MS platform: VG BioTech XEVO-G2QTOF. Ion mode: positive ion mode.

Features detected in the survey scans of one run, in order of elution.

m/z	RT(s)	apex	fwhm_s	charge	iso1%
154.991	307	4.2e2	5	-	-
110.020	307	4.5e2	2	-	-
182.986	308	4.6e2	2	-	-
807.344	308	4.2e2	3	-	-
112.016	308	3.3e2	1	-	-
207.064	309	7.8e2	1	-	-
573.279	309	5.3e2	1	-	-
192.065	309	4.3e2	1	-	-
575.169	309	3.3e2	3	-	-
355.124	309	6.8e2	1	-	-
326.112	309	5.7e2	2	-	-
369.121	309	3.5e2	3	-	-
575.180	310	4.2e2	1	1	25
369.129	311	3.5e2	0	-	-
169.978	311	6.9e2	8	-	-
369.115	311	3.8e2	1	-	-
355.112	311	3.3e2	1	-	-
197.116	312	3.8e2	2	-	-
176.072	314	5.5e2	2	-	-
160.079	314	3.9e2	2	-	-
518.173	314	3.3e2	1	-	-
575.174	314	5.0e2	3	-	-
130.967	314	6.5e2	6	-	-
339.112	314	3.8e2	1	-	-
160.075	314	3.7e2	3	-	-
505.169	314	3.7e2	1	-	-
191.146	314	3.3e2	0	-	-
355.119	314	4.6e2	4	-	-
337.209	314	3.6e2	1	-	-
112.019	315	3.4e2	1	-	-
199.987	315	3.3e2	1	-	-
518.168	315	4.8e2	1	-	-
338.103	315	4.6e2	1	-	-
111.021	315	7.4e2	1	-	-
191.144	315	4.1e2	1	-	-
339.110	316	7.0e2	2	1	19
829.234	316	5.1e2	2	-	-
171.994	316	3.3e2	2	-	-
240.162	316	3.5e2	1	-	-
566.311	316	4.0e2	1	-	-
223.149	316	3.4e2	2	-	-
566.298	316	4.1e2	1	-	-
576.187	316	3.5e2	1	-	-
823.333	316	5.6e2	2	-	-
182.985	316	5.0e2	10	-	-
487.161	317	8.3e2	3	-	-
325.108	317	3.6e2	1	-	-
518.167	317	6.8e2	2	-	-
824.352	317	4.4e2	0	-	-
110.020	317	5.0e2	4	-	-
813.269	317	4.0e2	1	1	24
808.315	317	3.8e2	1	-	-
536.186	317	8.5e2	3	-	-
518.175	317	6.4e2	3	-	-
325.109	318	3.5e2	1	-	-
536.181	318	5.1e2	1	-	-
111.024	318	3.5e2	1	-	-
130.965	318	5.4e2	2	-	-
339.217	319	4.1e2	1	-	-
111.019	319	6.2e2	1	-	-
501.267	319	4.1e2	1	-	-
130.967	319	5.2e2	3	-	-
169.980	320	5.3e2	1	-	-
186.955	320	8.1e2	1	-	-
321.209	320	4.6e2	2	-	-
154.990	320	4.0e2	1	-	-
112.017	320	3.3e2	1	-	-
111.022	321	5.3e2	2	-	-
207.064	321	7.3e2	1	-	-
339.222	321	4.1e2	1	-	-
576.169	321	3.6e2	1	-	-
128.952	321	6.1e2	3	-	-
321.205	321	3.6e2	1	-	-
207.067	322	7.5e2	1	-	-
339.217	322	4.4e2	1	-	-
321.208	322	3.5e2	1	-	-
182.985	322	4.3e2	1	-	-
186.957	322	8.4e2	4	-	-
130.964	322	3.3e2	2	-	-
543.215	322	5.2e2	2	-	-
576.179	322	4.3e2	1	-	-
247.134	322	4.0e2	1	-	-
209.159	322	3.7e2	1	-	-
207.063	323	5.1e2	1	-	-
805.325	323	3.6e2	0	-	-
538.223	323	3.4e2	2	-	-
544.210	323	3.7e2	1	-	-
111.021	324	6.3e2	2	-	-
209.154	324	9.5e2	2	-	-
161.098	324	5.0e2	1	-	-
186.960	325	6.1e2	1	-	-
543.208	325	8.7e2	3	-	-
189.091	325	4.8e2	2	-	-
163.111	325	4.7e2	3	-	-
525.187	326	4.9e2	1	-	-
335.057	326	3.4e2	1	-	-
112.018	326	3.5e2	1	-	-
525.205	326	9.5e2	1	-	-
133.101	326	6.8e2	3	-	-
573.271	326	4.7e2	1	-	-
182.986	326	3.6e2	2	-	-
179.108	326	7.8e2	3	1	15
421.192	326	5.2e2	1	-	-
581.168	326	4.4e2	3	-	-
403.176	326	3.3e2	1	-	-
517.171	326	5.4e2	3	-	-
829.235	327	4.1e2	2	-	-
808.295	327	3.4e2	1	1	31
192.150	327	4.5e2	1	-	-
596.121	327	4.1e2	1	-	-
543.207	327	8.3e2	2	-	-
421.188	327	6.4e2	2	1	36
808.309	327	3.3e2	1	-	-
169.978	328	7.6e2	4	-	-
543.213	328	4.5e2	0	-	-
464.240	328	4.6e2	2	-	-
161.097	329	3.5e2	1	-	-
328.207	329	3.3e2	1	-	-
154.992	329	6.5e2	1	-	-
169.976	329	6.1e2	1	-	-
186.954	330	4.2e2	1	-	-
111.020	330	6.5e2	3	-	-
154.994	330	3.8e2	1	-	-
572.267	330	4.6e2	3	-	-
112.019	330	3.4e2	1	-	-
110.020	331	5.1e2	3	-	-
154.990	331	4.3e2	1	-	-
225.151	331	3.3e2	1	-	-
128.951	332	4.6e2	4	-	-
184.985	332	3.9e2	1	-	-
339.218	332	8.5e2	1	-	-
327.210	332	3.5e2	1	-	-
179.108	333	3.3e2	0	-	-
207.140	333	4.5e2	1	-	-
112.017	333	3.3e2	2	-	-
517.172	333	6.5e2	3	-	-
257.129	333	6.5e2	1	-	-
257.132	333	5.5e2	2	-	-
186.954	334	7.7e2	1	-	-
169.974	334	3.9e2	1	-	-
517.166	335	3.3e2	1	-	-
321.203	335	4.5e2	1	-	-
182.985	336	4.2e2	3	-	-
112.020	336	3.3e2	1	-	-
568.320	337	3.6e2	1	-	-
130.967	338	6.5e2	2	-	-
179.106	338	4.2e2	2	-	-
504.269	338	3.8e2	1	-	-
173.131	338	3.5e2	3	-	-
110.021	338	6.0e2	2	-	-
128.951	338	5.0e2	1	-	-
154.990	338	5.0e2	2	-	-
179.110	338	4.5e2	1	-	-
365.234	338	4.0e2	2	-	-
540.198	339	3.7e2	1	-	-
207.066	339	4.6e2	3	-	-
663.256	339	3.4e2	1	-	-
173.134	339	4.1e2	1	-	-
601.266	339	6.0e2	2	-	-
647.274	340	9.8e2	2	1	34
648.274	340	3.8e2	2	-	-
130.967	340	6.1e2	2	-	-
603.276	341	4.3e2	1	-	-
631.274	341	6.7e2	2	-	-
182.985	341	4.5e2	3	-	-
585.271	341	4.1e2	4	-	-
524.200	342	3.3e2	1	-	-
111.022	343	4.8e2	2	-	-
110.019	343	3.9e2	2	-	-
181.124	343	8.1e2	3	-	-
182.987	345	4.0e2	1	-	-
110.021	345	4.8e2	1	-	-
130.966	346	6.4e2	4	-	-
186.960	347	5.4e2	1	-	-
130.963	348	5.2e2	1	-	-
365.230	348	3.8e2	1	-	-
186.956	348	8.8e2	3	-	-
504.268	348	6.2e2	2	-	-
416.246	348	4.1e2	2	-	-
111.020	348	7.3e2	3	-	-
207.067	349	4.2e2	1	-	-
615.239	349	5.5e2	1	-	-
131.048	350	3.3e2	2	-	-
169.978	350	7.2e2	4	-	-
182.988	350	4.4e2	1	-	-
166.086	351	5.5e2	2	-	-
182.982	351	4.7e2	0	-	-
323.224	351	3.6e2	1	-	-
548.303	351	5.8e2	1	-	-
139.989	351	3.5e2	2	-	-
233.189	352	4.3e2	1	-	-
337.206	352	4.0e2	1	-	-
548.295	352	4.4e2	2	-	-
339.224	352	4.3e2	0	-	-
110.021	353	5.8e2	2	-	-
337.202	353	5.2e2	1	-	-
182.987	353	4.9e2	1	-	-
112.018	355	4.9e2	2	-	-
169.978	355	5.9e2	4	-	-
110.020	356	5.6e2	1	-	-
394.294	356	4.4e2	3	-	-
139.988	357	3.4e2	3	-	-
111.020	357	7.2e2	5	-	-
182.985	357	4.8e2	2	-	-
192.066	358	9.7e2	3	-	-
148.078	358	3.4e2	2	-	-
169.975	358	5.2e2	1	-	-
154.990	358	4.0e2	2	-	-
130.965	359	4.8e2	3	-	-
322.208	360	7.5e2	1	-	-
539.227	360	3.8e2	1	-	-
128.948	360	3.8e2	1	-	-
110.020	360	7.0e2	3	-	-
322.213	361	6.6e2	2	-	-
199.988	361	3.8e2	1	-	-
601.301	361	6.7e2	1	-	-
169.975	361	4.5e2	1	-	-
367.250	361	4.1e2	1	-	-
154.991	362	3.5e2	2	-	-
601.293	362	8.4e2	1	1	42
291.194	362	3.8e2	3	-	-
275.201	363	7.4e2	3	-	-
267.088	363	3.9e2	1	-	-
112.018	363	4.8e2	1	-	-
279.098	363	3.6e2	0	-	-
601.308	363	5.5e2	1	-	-
204.138	364	3.5e2	1	-	-
186.960	364	5.9e2	1	-	-
293.212	364	3.3e2	1	-	-
323.223	365	6.9e2	2	-	-
128.950	365	4.6e2	1	-	-
182.987	365	4.3e2	2	-	-
128.954	366	3.4e2	2	-	-
182.983	366	3.9e2	1	-	-
139.989	367	3.7e2	1	-	-
600.303	368	4.7e2	1	-	-
139.112	368	4.0e2	2	-	-
182.987	369	4.1e2	1	-	-
186.957	369	8.7e2	7	1	8
182.982	369	4.4e2	1	-	-
321.207	370	3.9e2	4	-	-
339.219	370	9.3e2	2	-	-
130.964	370	3.6e2	1	-	-
154.990	370	4.2e2	8	-	-
169.978	371	6.0e2	4	-	-
226.181	372	3.7e2	1	-	-
110.019	373	3.7e2	1	-	-
323.219	373	4.0e2	2	-	-
186.959	374	6.5e2	1	-	-
182.984	374	3.4e2	1	-	-
186.956	376	7.0e2	3	-	-
139.987	376	4.0e2	5	-	-
128.951	376	4.5e2	5	-	-
154.992	376	4.8e2	4	-	-
550.314	376	6.3e2	4	-	-
112.018	377	4.1e2	1	-	-
437.253	377	3.4e2	1	-	-
169.977	377	6.4e2	1	-	-
437.256	378	3.3e2	1	-	-
269.201	378	5.3e2	1	-	-
130.966	379	4.5e2	7	-	-
186.955	379	7.9e2	4	-	-
269.203	379	5.2e2	1	-	-
396.311	380	4.1e2	1	-	-
269.200	380	4.0e2	1	-	-
350.240	381	3.6e2	1	-	-
130.968	381	4.2e2	1	-	-
511.289	382	6.3e2	2	1	39
367.247	382	3.6e2	2	-	-
182.986	382	5.4e2	2	-	-
154.991	382	4.5e2	2	-	-
529.301	382	5.8e2	2	-	-
600.289	382	4.0e2	1	-	-
367.251	382	4.9e2	1	-	-
111.020	382	8.4e2	3	1	16
529.299	383	4.8e2	2	-	-
128.949	383	4.0e2	2	-	-
154.989	383	4.5e2	3	-	-
367.246	383	3.8e2	1	-	-
112.018	383	5.1e2	1	-	-
171.993	384	3.3e2	2	-	-
169.976	384	6.2e2	3	1	14
550.320	385	4.7e2	1	-	-
139.988	385	3.6e2	1	-	-
154.991	386	3.4e2	1	-	-
550.311	386	5.5e2	2	-	-
154.989	387	3.3e2	3	-	-
169.976	387	6.2e2	1	-	-
532.299	387	6.0e2	2	-	-
128.950	387	4.2e2	1	-	-
128.951	388	4.5e2	1	-	-
182.984	389	4.2e2	3	-	-
169.978	389	6.0e2	1	-	-
130.968	390	5.7e2	3	-	-
186.955	390	5.7e2	2	-	-
323.223	391	6.5e2	1	-	-
367.260	391	5.3e2	1	-	-
110.020	392	6.1e2	2	-	-
350.241	392	5.2e2	4	-	-
368.252	392	3.4e2	1	-	-
529.294	392	3.5e2	2	-	-
529.301	393	3.9e2	2	-	-
323.224	393	8.2e2	2	-	-
186.957	393	7.5e2	3	-	-
490.251	393	6.9e2	1	-	-
111.023	394	3.7e2	1	-	-
139.987	394	3.6e2	2	-	-
128.952	395	3.9e2	3	-	-
552.319	395	3.7e2	1	-	-
186.957	395	7.6e2	2	-	-
291.197	396	8.0e2	1	-	-
291.188	396	3.6e2	1	-	-
110.020	396	5.2e2	4	-	-
552.321	396	4.3e2	1	-	-
490.255	396	8.4e2	1	-	-
490.265	396	5.8e2	1	-	-
128.950	397	3.6e2	1	-	-
309.206	397	7.7e2	3	-	-
552.332	397	4.5e2	3	-	-
186.959	397	4.3e2	1	-	-
112.019	397	3.6e2	1	-	-
310.208	398	3.3e2	1	-	-
291.197	398	9.4e2	2	1	28
130.968	398	5.0e2	1	-	-
218.159	398	3.3e2	1	-	-
533.316	399	7.5e2	1	-	-
128.953	399	4.6e2	1	-	-
309.209	399	4.7e2	1	-	-
154.990	399	4.7e2	4	-	-
139.990	399	3.9e2	2	-	-
111.022	399	7.8e2	2	-	-
533.303	399	7.2e2	1	-	-
169.977	399	6.5e2	3	-	-
186.958	400	6.4e2	2	-	-
130.966	400	4.6e2	4	-	-
323.220	401	3.5e2	2	1	29
182.985	401	4.6e2	2	-	-
154.988	401	3.6e2	1	-	-
323.226	401	3.9e2	1	-	-
139.988	401	3.4e2	4	-	-
112.016	402	4.8e2	1	-	-
291.194	402	3.9e2	1	-	-
186.956	402	6.2e2	3	-	-
154.991	403	4.1e2	1	-	-
169.977	404	5.9e2	8	-	-
154.987	404	4.2e2	2	-	-
182.989	404	4.2e2	1	-	-
112.017	404	4.2e2	2	-	-
186.956	405	6.8e2	4	-	-
552.328	405	4.0e2	3	-	-
154.990	407	3.7e2	3	-	-
291.194	407	3.3e2	1	-	-
182.986	408	3.5e2	3	-	-
317.046	408	3.5e2	1	-	-
127.039	408	5.4e2	3	-	-
351.249	408	7.9e2	1	-	-
112.017	408	5.8e2	1	-	-
291.195	408	5.7e2	3	-	-
317.051	409	6.5e2	1	-	-
335.056	409	4.4e2	1	-	-
112.020	409	3.5e2	2	-	-
365.234	410	4.3e2	1	-	-
401.235	410	7.8e2	2	-	-
275.201	410	7.2e2	1	-	-
437.253	410	4.6e2	2	-	-
383.228	410	3.4e2	1	-	-
128.950	411	3.3e2	2	-	-
401.232	411	4.5e2	1	-	-
365.231	411	4.1e2	2	-	-
130.968	411	3.4e2	1	-	-
139.987	411	3.3e2	2	-	-
128.952	412	4.3e2	1	-	-
401.237	412	4.1e2	1	-	-
112.017	412	5.9e2	1	-	-
154.991	412	3.7e2	1	-	-
291.194	413	3.6e2	1	-	-
321.207	414	9.1e2	3	-	-
339.217	414	8.0e2	4	-	-
128.950	414	3.9e2	2	-	-
349.239	415	9.1e2	3	-	-
351.242	415	4.5e2	1	-	-
154.989	415	4.0e2	1	-	-
112.018	415	4.8e2	2	-	-
169.978	415	4.4e2	1	-	-
228.201	415	3.7e2	1	-	-
130.966	416	4.2e2	6	-	-
158.964	416	8.3e2	1	-	-
169.976	416	5.1e2	1	-	-
112.016	417	3.9e2	1	-	-
112.019	417	6.1e2	2	-	-
139.987	417	3.9e2	6	-	-
349.234	417	4.3e2	1	-	-
175.149	417	4.5e2	3	-	-
365.228	418	3.9e2	2	-	-
186.957	418	6.3e2	5	-	-
110.018	419	4.8e2	1	-	-
211.169	419	3.4e2	4	-	-
175.145	419	5.0e2	1	-	-
516.303	419	4.0e2	1	-	-
474.257	420	3.8e2	1	-	-
